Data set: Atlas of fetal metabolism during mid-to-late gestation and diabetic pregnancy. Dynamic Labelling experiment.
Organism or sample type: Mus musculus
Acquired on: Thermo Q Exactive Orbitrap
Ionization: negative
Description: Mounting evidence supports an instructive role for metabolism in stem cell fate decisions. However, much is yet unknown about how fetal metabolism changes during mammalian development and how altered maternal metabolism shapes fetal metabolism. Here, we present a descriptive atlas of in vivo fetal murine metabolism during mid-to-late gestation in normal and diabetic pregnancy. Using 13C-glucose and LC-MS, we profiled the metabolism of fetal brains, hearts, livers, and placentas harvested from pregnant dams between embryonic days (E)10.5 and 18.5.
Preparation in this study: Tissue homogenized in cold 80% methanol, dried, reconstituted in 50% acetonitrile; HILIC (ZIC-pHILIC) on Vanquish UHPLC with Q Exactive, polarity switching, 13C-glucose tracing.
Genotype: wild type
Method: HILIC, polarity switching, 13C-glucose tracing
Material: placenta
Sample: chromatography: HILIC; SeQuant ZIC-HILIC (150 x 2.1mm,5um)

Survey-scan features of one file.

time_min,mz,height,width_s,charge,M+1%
20.40,88.9865,9.9e3,55,-,-
20.40,220.0824,9.5e3,23,-,-
20.40,149.0591,8.6e3,26,-,-
20.45,139.0054,1.4e5,773,-,-
20.45,644.8149,1.2e4,141,-,-
20.45,662.8260,1.2e4,104,-,-
20.45,214.9376,1.1e4,174,-,-
20.45,496.8347,1.0e4,62,-,-
20.45,416.8309,9.6e3,32,-,-
20.45,567.8380,9.2e3,26,-,-
20.51,232.9480,3.7e4,288,-,-
20.51,484.8772,3.3e4,91,1,31
20.51,498.7987,1.2e4,20,-,-
20.51,137.0228,1.2e4,29,-,-
20.51,89.0130,1.1e4,20,-,-
20.51,122.0708,1.1e4,26,-,-
20.51,115.0133,1.1e4,39,-,-
20.51,452.7986,8.7e3,20,-,-
20.56,310.9131,4.0e4,358,-,-
20.56,330.8581,1.8e4,355,-,-
20.56,276.9250,1.7e4,285,-,-
20.56,354.9017,1.7e4,328,-,-
20.56,276.9427,1.2e4,128,-,-
20.56,354.9197,1.1e4,121,-,-
20.56,131.0698,9.1e3,36,-,-
20.62,154.9705,9.4e4,308,-,-
20.62,251.9460,3.9e4,374,-,-
20.62,488.8610,2.9e4,314,-,-
20.62,366.0458,1.2e4,144,-,-
20.62,355.0964,1.0e4,33,-,-
20.62,144.1094,9.9e3,52,-,-
20.62,130.0857,9.3e3,39,-,-
20.67,136.9474,2.4e4,401,-,-
20.67,214.9252,2.1e4,324,-,-
20.67,392.8740,2.0e4,291,-,-
20.67,173.9683,1.9e4,351,-,-
20.67,432.8965,1.4e4,358,-,-
20.67,510.8736,1.3e4,272,-,-
20.67,482.8224,1.1e4,20,-,-
20.67,178.9324,1.0e4,26,-,-
20.67,133.0127,1.0e4,78,-,-
20.73,252.9433,2.6e4,374,-,-
20.73,430.8580,2.0e4,288,-,-
20.78,448.8689,3.6e4,278,-,-
20.78,388.8900,3.3e4,124,-,-
20.78,156.9548,1.4e4,62,-,-
20.78,111.9359,1.0e4,59,-,-
20.78,238.8687,9.1e3,29,-,-
20.83,507.9602,1.4e4,358,-,-
20.83,146.9859,8.8e3,19,-,-
20.89,162.9559,4.4e4,209,-,-
20.89,198.9652,1.4e4,354,-,-
20.89,240.0874,9.1e3,26,-,-
20.94,158.0454,1.1e4,49,-,-
20.94,106.0475,1.0e4,33,-,-
20.94,118.0031,9.7e3,62,-,-
21.00,256.9146,2.0e4,475,-,-
21.00,253.0848,1.1e4,20,-,-
21.05,410.8840,2.1e4,314,-,-
21.05,547.9527,1.8e4,469,-,-
21.05,260.1280,1.0e4,36,-,-
21.11,414.8559,1.6e4,344,-,-
21.16,96.9868,1.0e4,55,-,-
21.16,147.0184,1.0e4,33,-,-
21.16,197.9563,9.3e3,39,-,-
21.21,332.8951,3.5e4,445,-,-
21.21,254.9299,3.2e4,331,-,-
21.21,242.1027,1.1e4,58,-,-
21.21,241.0829,1.0e4,33,-,-
21.32,94.9945,1.4e4,49,-,-
21.32,215.0916,1.2e4,249,-,-
21.32,241.2160,1.1e4,16,-,-
21.32,388.0278,1.1e4,278,-,-
21.32,84.0440,9.7e3,42,-,-
21.38,96.0188,1.2e4,39,-,-
21.43,156.9550,1.4e4,49,-,-
21.43,178.9325,1.2e4,82,-,-
21.49,262.1437,1.3e4,131,-,-
21.49,514.8141,1.1e4,91,-,-
21.49,96.0439,9.9e3,68,-,-
21.54,199.1324,1.2e4,130,-,-
21.54,377.1404,1.0e4,55,-,-
21.59,253.0847,1.2e4,19,-,-
21.59,210.0768,1.2e4,91,-,-
21.59,377.8402,1.1e4,23,-,-
21.65,169.0855,1.4e4,775,-,-
21.65,206.0556,1.2e4,52,-,-
21.65,226.1072,1.0e4,19,-,-
21.65,71.0123,1.0e4,45,-,-
21.70,99.0072,9.9e3,19,-,-
21.75,156.9551,1.8e4,59,-,-
21.75,242.1027,1.0e4,26,-,-
21.75,94.0395,9.4e3,29,-,-
21.75,160.0612,9.2e3,19,-,-
21.81,208.0964,9.5e3,39,-,-
21.86,96.9957,2.2e4,330,-,-
21.86,233.0666,1.0e4,33,-,-
21.86,260.9277,9.8e3,26,-,-
21.92,469.9757,1.3e4,391,-,-
21.92,652.7576,1.1e4,108,-,-
